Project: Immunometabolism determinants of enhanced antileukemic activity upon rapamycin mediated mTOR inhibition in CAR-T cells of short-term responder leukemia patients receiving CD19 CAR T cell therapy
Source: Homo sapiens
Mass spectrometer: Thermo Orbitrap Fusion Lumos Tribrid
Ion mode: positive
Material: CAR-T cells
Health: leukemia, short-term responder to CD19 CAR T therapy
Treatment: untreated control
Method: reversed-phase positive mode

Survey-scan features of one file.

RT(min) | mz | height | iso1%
17.06 | 335.183 | 3.1e5 | -
17.06 | 370.355 | 3.0e5 | -
17.06 | 185.117 | 2.9e5 | -
17.06 | 388.202 | 2.9e5 | -
17.07 | 369.152 | 3.7e5 | -
17.08 | 223.989 | 1.8e6 | -
17.08 | 181.988 | 7.6e5 | -
17.08 | 730.594 | 3.9e5 | -
17.08 | 325.126 | 3.9e5 | -
17.09 | 178.991 | 3.5e5 | -
17.09 | 153.993 | 3.3e5 | -
17.09 | 342.160 | 3.1e5 | -
17.10 | 314.166 | 3.4e5 | -
17.10 | 569.293 | 3.1e5 | -
17.10 | 113.964 | 1.6e6 | -
17.10 | 485.235 | 3.6e5 | -
17.11 | 168.065 | 1.5e6 | -
17.11 | 334.223 | 3.2e5 | -
17.13 | 522.355 | 7.4e5 | -
17.15 | 195.993 | 7.8e5 | -
17.15 | 154.967 | 3.0e5 | -
17.18 | 496.340 | 7.8e5 | -
17.19 | 490.817 | 1.8e6 | -
17.19 | 492.817 | 1.2e6 | -
17.19 | 512.822 | 1.1e6 | -
17.19 | 508.828 | 6.4e5 | -
17.19 | 303.884 | 5.5e5 | -
17.20 | 119.014 | 4.1e5 | -
17.23 | 112.520 | 2.9e5 | -
17.26 | 165.983 | 8.2e5 | -
17.37 | 126.972 | 4.0e5 | -
17.38 | 147.031 | 2.9e5 | -
17.42 | 173.030 | 3.5e5 | -
17.45 | 123.080 | 1.9e6 | -
17.46 | 132.004 | 4.3e5 | -
17.49 | 123.080 | 1.8e6 | -
17.53 | 334.222 | 3.0e5 | -
17.54 | 128.951 | 1.6e6 | -
17.55 | 352.233 | 3.2e5 | -
17.56 | 130.966 | 6.9e5 | -
17.59 | 118.086 | 1.1e6 | -
17.71 | 110.020 | 1.4e6 | -
17.71 | 111.984 | 8.8e5 | -
17.77 | 118.086 | 1.4e6 | -
17.77 | 125.986 | 1.1e6 | -
17.79 | 111.984 | 9.8e5 | -
17.79 | 102.034 | 7.3e5 | -
17.80 | 110.020 | 1.2e6 | -
17.90 | 123.080 | 9.9e5 | -
17.90 | 115.964 | 4.4e5 | -
17.90 | 199.976 | 3.5e5 | -
17.91 | 114.971 | 4.6e5 | -
17.98 | 282.910 | 7.8e5 | -
17.98 | 172.956 | 6.4e5 | -
18.00 | 258.887 | 1.5e6 | 14
18.01 | 123.080 | 8.2e5 | -
18.01 | 100.510 | 5.4e5 | -
18.01 | 241.884 | 3.8e5 | -
18.01 | 286.882 | 3.2e5 | -
18.01 | 114.971 | 4.9e5 | -
18.02 | 184.003 | 3.2e5 | -
18.05 | 112.018 | 6.2e5 | -
18.05 | 115.964 | 4.2e5 | -
18.06 | 102.034 | 7.0e5 | -
18.08 | 125.986 | 8.6e5 | -
18.08 | 100.510 | 5.0e5 | -
18.11 | 130.966 | 1.9e6 | -
18.11 | 102.034 | 5.6e5 | -
18.13 | 111.984 | 9.9e5 | -
18.13 | 227.983 | 5.8e5 | -
18.17 | 156.966 | 1.6e6 | -
18.17 | 102.034 | 6.2e5 | -
18.17 | 114.971 | 6.0e5 | -
18.17 | 112.018 | 5.7e5 | -
18.17 | 115.964 | 3.8e5 | -
18.17 | 139.018 | 3.3e5 | -
18.18 | 167.982 | 3.5e5 | -
18.22 | 112.018 | 5.2e5 | -
18.23 | 125.986 | 8.3e5 | -
18.26 | 110.020 | 8.2e5 | -
18.26 | 149.956 | 3.6e5 | -
18.27 | 102.034 | 4.7e5 | -
18.28 | 139.018 | 3.2e5 | -
18.31 | 112.018 | 4.3e5 | -
18.32 | 204.967 | 6.8e5 | -
18.33 | 156.966 | 1.7e6 | -
18.33 | 100.510 | 4.7e5 | -
18.34 | 130.966 | 2.0e6 | -
18.34 | 111.020 | 1.1e6 | -
18.34 | 138.091 | 1.0e6 | -
18.34 | 130.008 | 4.7e5 | -
18.34 | 275.889 | 4.1e5 | -
18.34 | 115.964 | 3.8e5 | -
18.35 | 303.884 | 1.6e6 | -
18.35 | 111.984 | 1.1e6 | -
18.35 | 114.971 | 6.6e5 | -
18.36 | 118.086 | 1.3e6 | -
18.36 | 125.986 | 8.3e5 | -
18.39 | 125.986 | 7.8e5 | -
18.40 | 115.964 | 3.9e5 | -
